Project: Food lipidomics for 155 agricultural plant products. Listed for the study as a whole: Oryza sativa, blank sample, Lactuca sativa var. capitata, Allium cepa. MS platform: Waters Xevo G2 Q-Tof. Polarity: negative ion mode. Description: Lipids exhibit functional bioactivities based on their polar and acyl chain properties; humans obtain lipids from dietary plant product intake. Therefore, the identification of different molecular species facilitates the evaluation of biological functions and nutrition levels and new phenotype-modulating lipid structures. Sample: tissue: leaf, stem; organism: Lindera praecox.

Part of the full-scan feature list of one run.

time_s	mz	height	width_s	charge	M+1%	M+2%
555	319.229	1.3e2	2	-	-	-
556	144.880	4.6e2	2	-	-	-
556	195.809	4.7e2	1	-	-	-
556	159.973	4.1e2	3	-	-	-
556	123.055	2.2e2	2	-	-	-
556	699.497	1.9e2	2	-	-	-
556	121.046	1.4e2	2	-	-	-
557	611.531	3.2e2	1	-	-	-
557	732.445	1.5e2	3	-	-	-
557	756.435	1.6e2	5	-	-	-
557	1102.896	2.6e2	1	-	-	-
557	121.039	1.8e2	3	-	-	-
557	219.847	6.4e2	3	-	-	-
558	695.462	4.9e2	4	-	-	-
558	199.802	1.7e2	2	-	-	-
558	138.022	2.5e2	3	-	-	-
558	796.772	1.5e2	3	-	-	-
558	182.839	1.5e2	1	-	-	-
558	795.750	3.6e2	4	-	-	-
558	139.010	1.3e2	4	-	-	-
559	299.200	7.0e2	3	-	-	-
559	142.883	4.6e2	4	-	-	-
559	107.025	2.5e2	2	-	-	-
559	697.477	1.7e2	2	-	-	-
559	611.545	3.0e2	3	-	-	-
559	322.713	2.0e2	3	-	-	-
559	197.810	4.2e2	5	-	-	-
559	1101.917	3.3e2	3	-	-	-
559	795.766	3.0e2	3	-	-	-
559	146.970	2.0e2	2	-	-	-
560	133.042	1.8e2	2	-	-	-
560	669.435	7.6e2	2	-	-	-
560	1091.834	3.6e2	1	-	-	-
560	195.816	3.4e2	2	-	-	-
560	146.965	3.4e2	3	-	-	-
560	673.468	2.9e2	2	-	-	-
561	734.466	2.4e2	3	-	-	-
561	694.444	1.7e2	2	-	-	-
561	672.475	3.7e2	3	-	-	-
562	195.809	4.4e2	4	-	-	-
562	1101.906	3.2e2	2	-	-	-
562	221.844	2.3e2	6	-	-	-
562	148.049	1.9e2	4	-	-	-
562	695.477	3.0e2	4	-	-	-
562	137.035	1.6e2	3	-	-	-
562	691.435	1.4e2	3	-	-	-
562	142.882	3.3e2	1	-	-	-
562	322.708	2.9e2	4	-	-	-
562	221.849	2.5e2	3	-	-	-
562	199.804	2.1e2	2	-	-	-
562	300.204	1.6e2	3	-	-	-
563	1102.908	1.4e2	2	-	-	-
563	1091.866	1.6e2	3	-	-	-
563	925.816	5.6e2	2	1	77	-
563	611.530	2.2e2	2	-	-	-
563	320.720	3.6e2	2	-	-	-
563	697.484	2.2e2	2	-	-	-
563	867.809	2.2e2	5	-	-	-
564	432.640	2.0e2	3	-	-	-
564	109.041	5.8e2	2	-	-	-
564	734.461	1.9e2	1	-	-	-
564	231.931	1.6e2	3	-	-	-
564	137.009	1.4e2	2	-	-	-
564	1075.869	3.5e2	4	-	-	-
564	124.050	1.4e2	2	-	-	-
564	142.880	1.4e2	2	-	-	-
564	187.943	1.7e2	3	-	-	-
565	322.716	3.8e2	3	-	-	-
565	699.500	2.8e2	2	-	-	-
565	447.096	1.8e2	3	-	-	-
565	319.234	3.3e2	2	-	-	-
565	1101.896	2.5e2	3	1	58	-
565	485.286	1.7e2	3	-	-	-
566	937.529	1.9e2	2	-	-	-
566	320.719	1.6e2	2	-	-	-
566	300.206	1.6e2	3	-	-	-
566	257.820	3.0e2	2	-	-	-
566	669.464	2.8e2	2	-	-	-
567	696.477	3.0e2	1	-	-	-
567	670.453	2.1e2	2	-	-	-
567	187.946	1.6e2	3	-	-	-
567	180.840	8.2e2	6	-	-	-
567	697.495	3.2e2	1	-	-	-
567	583.507	3.0e2	3	1	60	-
567	142.887	2.2e2	2	-	-	-
567	219.853	2.0e2	3	-	-	-
567	255.822	3.5e2	2	-	-	-
567	199.801	3.5e2	1	-	-	-
568	299.202	6.8e2	8	-	-	-
568	693.448	3.3e2	6	1	44	-
568	101.932	2.2e2	2	-	-	-
568	197.806	4.2e2	7	-	-	-
568	219.847	4.0e2	2	-	-	-
568	673.484	3.5e2	2	-	-	-
568	697.482	2.2e2	1	-	-	-
568	693.435	2.0e2	3	-	-	-
568	485.286	1.8e2	2	-	-	-
568	121.038	3.0e2	3	-	-	-
568	102.932	2.6e2	3	-	-	-
568	320.712	2.5e2	1	-	-	-
568	123.056	1.8e2	2	-	-	-
569	672.471	4.7e2	1	-	-	-
569	182.837	1.3e2	3	-	-	-
569	696.461	2.6e2	2	-	-	-
569	109.034	6.7e2	1	-	-	-
569	926.816	3.1e2	4	-	-	-
569	320.720	3.0e2	3	-	-	-
569	324.715	2.2e2	1	-	-	-
569	142.881	2.5e2	1	-	-	-
570	319.222	2.7e2	2	-	-	-
570	611.533	2.0e2	3	-	-	-
570	1024.851	1.4e2	2	-	-	-
570	145.930	1.6e2	1	-	-	-
570	119.024	1.5e2	2	-	-	-
570	123.059	3.0e2	3	-	-	-
570	221.839	2.6e2	3	-	-	-
570	144.879	7.0e2	1	-	-	-
570	121.043	3.0e2	1	-	-	-
570	224.900	1.7e2	1	-	-	-
571	142.884	4.6e2	1	-	-	-
571	146.876	2.8e2	2	-	-	-
571	146.966	3.2e2	4	-	-	-
571	697.480	2.8e2	2	-	-	-
572	926.824	1.9e2	4	-	-	-
572	148.056	1.4e2	2	-	-	-
572	119.945	1.9e2	2	-	-	-
572	286.754	1.6e2	2	-	-	-
572	1102.914	2.6e2	2	-	-	-
572	672.462	3.8e2	2	-	-	-
572	182.838	1.5e2	2	-	-	-
573	670.452	1.9e2	2	-	-	-
573	197.809	3.6e2	7	-	-	-
573	322.711	3.3e2	2	-	-	-
573	673.481	2.5e2	1	-	-	-
573	142.883	2.4e2	1	-	-	-
573	1004.855	4.2e2	2	-	-	-
573	694.447	2.9e2	2	-	-	-
573	106.041	2.6e2	2	-	-	-
573	137.036	1.5e2	2	-	-	-
574	696.471	3.5e2	3	-	-	-
574	320.718	2.9e2	3	-	-	-
574	485.283	1.4e2	3	-	-	-
574	1103.902	2.2e2	2	-	-	-
574	123.054	1.8e2	3	-	-	-
574	318.716	1.5e2	4	-	-	-
574	136.049	1.5e2	4	-	-	-
574	187.941	5.3e2	2	-	-	-
574	1101.900	3.4e2	3	-	-	-
575	695.465	4.7e2	7	-	-	-
575	670.437	2.8e2	2	-	-	-
575	199.807	2.5e2	3	-	-	-
575	937.540	3.8e2	3	1	88	-
575	142.880	2.6e2	2	-	-	-
575	299.868	1.6e2	2	-	-	-
575	142.885	2.6e2	3	-	-	-
575	611.538	2.1e2	3	-	-	-
576	144.884	3.7e2	2	-	-	-
576	219.846	4.9e2	8	-	-	-
576	221.853	1.3e2	2	-	-	-
576	195.812	4.8e2	4	-	-	-
576	257.820	2.0e2	2	-	-	-
576	300.203	2.0e2	2	-	-	-
576	670.451	3.7e2	1	-	-	-
577	320.712	2.5e2	2	-	-	-
577	121.040	2.4e2	6	-	-	-
577	157.933	1.4e2	2	-	-	-
577	693.445	5.4e2	3	-	-	-
577	142.881	3.6e2	6	-	-	-
577	187.943	2.7e2	1	-	-	-
578	1004.867	6.4e2	9	-	-	-
578	123.059	4.0e2	2	-	-	-
578	146.967	2.6e2	2	-	-	-
578	182.833	1.7e2	2	-	-	-
578	180.839	7.8e2	2	-	-	-
578	219.840	7.3e2	1	-	-	-
578	299.200	5.0e2	2	-	-	-
578	907.842	2.0e2	3	-	-	-
578	696.457	2.0e2	2	-	-	-
578	138.019	1.4e2	2	-	-	-
578	583.508	3.7e2	2	-	-	-
578	669.452	3.7e2	1	-	-	-
579	134.035	2.3e2	2	-	-	-
579	162.837	3.3e2	2	-	-	-
579	669.462	4.2e2	2	-	-	-
579	121.036	3.1e2	3	-	-	-
579	695.455	2.9e2	2	-	-	-
579	315.198	1.4e2	2	-	-	-
580	148.049	2.0e2	2	-	-	-
580	158.974	7.3e2	5	-	-	-
580	1130.904	2.0e2	2	-	-	-
580	221.839	5.4e2	1	-	-	-
581	199.803	3.2e2	1	-	-	-
581	322.710	2.4e2	1	-	-	-
581	261.897	1.6e2	1	-	-	-
581	130.041	1.4e2	3	-	-	-
581	124.051	2.0e2	3	-	-	-
581	162.840	1.6e2	4	-	-	-
581	299.203	7.6e2	4	-	-	-
581	671.467	6.6e2	3	-	-	-
581	485.286	2.7e2	2	-	-	-
